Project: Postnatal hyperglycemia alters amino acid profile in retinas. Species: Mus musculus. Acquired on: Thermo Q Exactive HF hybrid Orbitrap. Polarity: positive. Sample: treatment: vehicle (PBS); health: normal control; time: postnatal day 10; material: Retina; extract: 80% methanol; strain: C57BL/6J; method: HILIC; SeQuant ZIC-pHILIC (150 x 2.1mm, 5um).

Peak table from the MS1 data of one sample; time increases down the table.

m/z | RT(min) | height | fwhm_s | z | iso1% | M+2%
128.0819 | 7.12 | 3.4e4 | 13 | - | - | -
202.9912 | 7.14 | 1.3e5 | 10 | - | - | -
250.0793 | 7.14 | 5.2e4 | 18 | - | - | -
222.7910 | 7.14 | 5.1e4 | 5 | - | - | -
279.1586 | 7.14 | 3.5e4 | 14 | - | - | -
194.1173 | 7.14 | 3.3e4 | 24 | - | - | -
162.9842 | 7.16 | 4.3e4 | 15 | - | - | -
83.0472 | 7.16 | 3.3e4 | 37 | - | - | -
269.1239 | 7.18 | 2.4e5 | 16 | 1 | 11 | -
139.0975 | 7.18 | 1.9e5 | 16 | - | - | -
162.0217 | 7.18 | 4.9e4 | 14 | - | - | -
256.0963 | 7.18 | 3.7e4 | 17 | - | - | -
242.1130 | 7.18 | 3.5e4 | 13 | - | - | -
128.9537 | 7.20 | 2.6e5 | 10 | - | - | -
197.0779 | 7.20 | 1.2e5 | 11 | - | - | -
180.0442 | 7.20 | 3.9e4 | 16 | - | - | -
223.9494 | 7.20 | 3.2e4 | 10 | - | - | -
172.0966 | 7.22 | 2.0e5 | 22 | - | - | -
188.1278 | 7.22 | 8.8e4 | 17 | - | - | -
188.1642 | 7.22 | 8.3e4 | 31 | - | - | -
269.1369 | 7.22 | 3.3e4 | 13 | - | - | -
275.1570 | 7.24 | 4.1e5 | 14 | - | - | -
132.1291 | 7.24 | 3.5e5 | 8 | - | - | -
233.9144 | 7.24 | 1.1e5 | 19 | 1 | 15 | 79
216.0580 | 7.24 | 6.2e4 | 9 | - | - | -
105.0427 | 7.24 | 6.1e4 | 17 | - | - | -
235.0799 | 7.24 | 4.4e4 | 14 | - | - | -
329.1419 | 7.24 | 3.6e4 | 8 | - | - | -
176.0656 | 7.26 | 2.0e5 | 9 | - | - | -
113.1076 | 7.26 | 4.5e4 | 24 | - | - | -
166.0973 | 7.26 | 3.7e4 | 23 | - | - | -
193.0945 | 7.29 | 5.7e4 | 14 | - | - | -
118.0501 | 7.29 | 4.2e4 | 21 | - | - | -
183.0827 | 7.29 | 3.5e4 | 11 | - | - | -
239.1024 | 7.29 | 3.4e4 | 17 | - | - | -
262.0872 | 7.29 | 3.3e4 | 15 | - | - | -
217.0679 | 7.31 | 1.8e5 | 11 | - | - | -
258.1081 | 7.31 | 1.1e5 | 15 | - | - | -
313.0514 | 7.31 | 5.2e4 | 14 | - | - | -
126.0664 | 7.31 | 4.9e4 | 27 | - | - | -
